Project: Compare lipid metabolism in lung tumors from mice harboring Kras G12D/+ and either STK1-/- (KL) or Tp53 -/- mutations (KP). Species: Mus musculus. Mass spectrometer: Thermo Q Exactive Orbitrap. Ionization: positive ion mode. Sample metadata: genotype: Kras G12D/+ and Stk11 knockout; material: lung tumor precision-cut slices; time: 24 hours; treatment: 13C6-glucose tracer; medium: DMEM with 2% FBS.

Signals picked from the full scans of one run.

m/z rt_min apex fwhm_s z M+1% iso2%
1136.803 13.24 9.5e5 5 1 65 -
890.663 13.25 6.0e6 5 1 57 25
784.666 13.25 5.8e6 5 1 51 18
641.511 13.25 5.8e6 4 1 45 -
563.503 13.25 4.0e6 5 1 42 -
846.636 13.25 2.4e6 8 1 50 -
766.655 13.25 1.5e6 4 1 50 -
952.744 13.25 1.2e6 9 - - -
856.745 13.25 1.1e6 11 - - -
788.544 13.25 1.1e6 23 1 44 -
622.489 13.25 8.5e5 3 - - -
882.791 13.26 8.2e6 11 - - -
619.529 13.26 5.8e6 5 1 43 9
732.591 13.26 4.5e6 5 1 51 17
1074.773 13.26 3.5e6 6 1 66 34
644.521 13.26 2.6e6 4 1 34 -
690.586 13.26 1.9e6 6 - - -
566.513 13.26 1.8e6 5 1 39 -
776.644 13.26 1.8e6 6 1 40 -
632.597 13.26 1.1e6 5 1 45 -
695.574 13.26 9.6e5 9 - - -
984.895 13.26 9.3e5 20 1 79 -
902.729 13.27 3.5e6 7 1 33 -
622.539 13.27 3.3e6 5 1 43 -
893.672 13.27 1.7e6 6 1 42 -
785.617 13.27 1.5e6 5 - - -
784.614 13.27 1.0e6 9 - - -
877.725 13.27 9.5e5 10 - - -
718.609 13.27 8.2e5 6 1 62 -
686.572 13.28 6.6e6 10 1 49 -
689.582 13.28 4.4e6 7 - - -
792.669 13.28 1.2e6 6 1 53 -
691.589 13.28 1.2e6 5 - - -
669.545 13.28 9.7e5 8 - - -
810.682 13.29 6.0e6 5 1 43 -
801.685 13.29 4.5e6 4 1 53 20
798.692 13.29 2.1e6 4 1 53 -
672.555 13.29 1.4e6 11 1 50 -
1574.331 13.29 1.2e6 3 1 94 60
668.561 13.29 8.5e5 4 - - -
803.723 13.29 8.4e5 5 - - -
630.618 13.30 9.3e5 5 - - -
1600.346 13.31 7.0e6 5 1 104 53
771.638 13.31 5.9e6 5 1 49 16
1050.774 13.31 8.6e5 12 1 88 -
630.545 13.32 2.0e6 8 1 61 -
852.646 13.32 1.2e6 14 - - -
824.746 13.33 3.5e6 8 - - -
830.606 13.33 1.2e6 7 1 79 -
1547.245 13.34 1.2e6 7 - - -
552.571 13.34 9.1e5 7 - - -
832.656 13.34 9.8e5 7 - - -
594.582 13.35 3.3e6 6 1 37 -
576.571 13.35 2.7e6 6 1 42 22
1027.777 13.35 9.6e5 7 - - -
825.724 13.36 1.6e6 8 - - -
1635.421 13.36 9.4e5 4 1 142 -
829.734 13.37 1.3e6 7 - - -
802.534 13.37 8.6e5 9 - - -
825.070 13.37 8.5e5 7 - - -
848.651 13.38 4.4e6 7 1 55 -
851.640 13.38 2.5e6 14 - - -
793.644 13.38 1.8e6 6 - - -
794.644 13.38 1.6e6 8 - - -
1548.251 13.38 1.3e6 9 - - -
1026.774 13.38 1.0e6 6 - - -
1631.379 13.38 8.7e5 6 - - -
828.736 13.38 8.3e5 9 - - -
618.545 13.39 5.6e6 6 1 46 16
790.633 13.39 4.6e6 8 1 46 17
833.157 13.39 8.4e5 7 - - -
824.614 13.40 3.6e6 6 1 50 30
756.589 13.40 2.0e6 14 1 49 -
869.674 13.41 2.4e6 10 1 83 41
626.635 13.41 1.0e6 6 - - -
608.624 13.41 9.7e5 4 - - -
603.589 13.41 9.3e5 3 - - -
644.561 13.41 8.6e5 7 - - -
594.545 13.42 1.0e6 8 - - -
917.700 13.43 2.8e6 13 1 66 -
844.722 13.43 1.7e6 13 - - -
615.574 13.43 1.1e6 5 - - -
763.593 13.43 8.9e5 8 - - -
938.793 13.43 7.9e5 12 - - -
597.577 13.44 5.5e6 6 1 59 -
806.607 13.44 3.9e6 9 1 58 -
874.670 13.44 2.5e6 7 1 51 -
649.608 13.44 1.8e6 5 1 42 -
900.782 13.44 1.4e6 5 - - -
807.763 13.44 1.1e6 5 - - -
901.726 13.45 9.0e6 14 1 62 -
601.590 13.45 7.0e6 5 - - -
599.584 13.45 6.6e6 5 - - -
580.600 13.45 4.8e6 5 1 33 -
594.567 13.45 2.6e6 5 - - -
617.644 13.45 1.9e6 6 - - -
1161.007 13.45 1.6e6 4 1 36 -
654.563 13.45 1.3e6 5 1 46 -
610.480 13.45 1.1e6 5 1 59 -
606.546 13.45 9.9e5 4 - - -
619.651 13.45 9.8e5 5 - - -
594.506 13.46 8.1e6 6 1 37 11
560.533 13.46 7.3e6 6 - - -
603.598 13.46 5.3e6 4 1 35 48
559.530 13.46 4.6e6 5 - - -
595.570 13.46 4.3e6 5 - - -
600.587 13.46 4.2e6 5 - - -
613.631 13.46 4.2e6 5 1 34 -
611.624 13.46 3.4e6 5 1 53 -
615.637 13.46 3.4e6 6 1 25 -
596.574 13.46 3.3e6 6 - - -
582.607 13.46 3.1e6 5 1 27 -
593.564 13.46 2.8e6 5 - - -
609.617 13.46 2.6e6 5 1 54 -
1163.014 13.46 2.1e6 4 1 70 28
614.571 13.46 2.0e6 5 - - -
774.601 13.46 2.0e6 8 - - -
607.611 13.46 1.9e6 5 1 56 -
606.607 13.46 1.7e6 4 - - -
962.912 13.46 1.5e6 23 - - -
584.614 13.46 1.2e6 6 - - -
787.605 13.46 9.4e5 16 - - -
582.557 13.46 8.0e5 4 - - -
572.524 13.47 7.8e6 6 1 35 9
563.543 13.47 6.7e6 5 - - -
576.587 13.47 6.6e6 5 1 38 -
578.594 13.47 5.9e6 5 1 37 -
570.567 13.47 5.4e6 5 1 40 -
561.537 13.47 5.2e6 5 - - -
558.527 13.47 5.2e6 5 - - -
574.580 13.47 4.3e6 6 - - -
572.574 13.47 3.5e6 5 1 57 -
575.584 13.47 2.7e6 5 - - -
819.659 13.47 2.2e6 9 - - -
607.470 13.47 2.2e6 4 1 38 -
1160.001 13.47 1.2e6 5 - - -
1166.022 13.47 1.1e6 4 1 60 -
845.725 13.47 1.0e6 7 - - -
883.794 13.48 5.0e6 15 - - -
782.607 13.48 3.1e6 8 - - -
549.487 13.48 2.6e6 13 - - -
831.744 13.48 1.2e6 16 - - -
627.566 13.48 8.3e5 6 - - -
624.556 13.48 1.4e6 7 1 53 -
775.605 13.48 1.1e6 8 - - -
907.794 13.48 1.0e6 18 - - -
976.756 13.48 1.0e6 8 - - -
758.605 13.48 9.1e5 10 - - -
544.530 13.49 5.6e6 5 1 41 -
819.703 13.49 4.3e6 16 1 55 35
820.662 13.49 1.3e6 8 - - -
527.503 13.50 8.9e6 5 1 37 9
903.733 13.50 2.2e6 13 1 29 -
645.544 13.50 1.1e6 4 1 67 -
550.491 13.50 1.0e6 11 - - -
725.396 13.51 4.1e6 6 1 36 -
623.608 13.51 1.1e6 6 - - -
800.653 13.53 3.7e6 12 1 53 22
606.599 13.53 8.3e5 4 - - -
986.907 13.53 8.1e5 37 - - -
644.551 13.54 4.9e6 5 - - -
568.530 13.54 3.5e6 6 1 41 -
974.751 13.54 3.2e6 6 1 65 -
818.653 13.54 2.1e6 9 - - -
1050.773 13.54 1.6e6 6 1 63 -
830.709 13.54 1.2e6 5 1 68 -
932.807 13.55 3.6e6 26 - - -
906.792 13.55 1.2e6 15 - - -
579.582 13.55 1.1e6 5 - - -
650.644 13.55 8.0e5 5 - - -
858.754 13.55 6.5e6 13 1 63 22
850.670 13.55 4.9e6 8 1 64 -
800.616 13.55 3.5e6 6 1 54 -
903.811 13.55 2.7e6 20 - - -
861.681 13.55 1.9e6 6 1 44 -
715.596 13.55 1.2e6 2 - - -
939.794 13.55 7.9e5 11 - - -
833.711 13.56 3.4e6 6 1 52 -
893.732 13.56 9.8e5 10 - - -
908.770 13.57 3.6e6 30 1 61 -
654.545 13.57 1.5e6 4 1 41 -
812.697 13.57 8.2e5 7 - - -
958.786 13.58 8.4e5 18 - - -
933.810 13.59 2.8e6 22 - - -
848.616 13.59 2.3e6 6 1 54 -
663.475 13.59 2.0e6 6 - - -
939.820 13.59 8.3e5 22 - - -
832.241 13.60 5.9e6 5 1 69 56
598.540 13.60 4.5e6 6 - - -
611.531 13.60 2.1e6 6 - - -
806.761 13.60 1.5e6 15 - - -
1502.352 13.60 1.5e6 7 1 56 -
594.576 13.60 1.2e6 6 1 48 -
798.682 13.60 9.0e5 5 - - -
632.561 13.60 8.9e5 9 - - -
889.805 13.61 7.0e6 25 1 29 -
1314.202 13.61 1.9e6 3 1 67 43
625.600 13.61 1.8e6 6 - - -
803.731 13.61 1.2e6 8 1 55 -
623.594 13.61 1.1e6 6 - - -
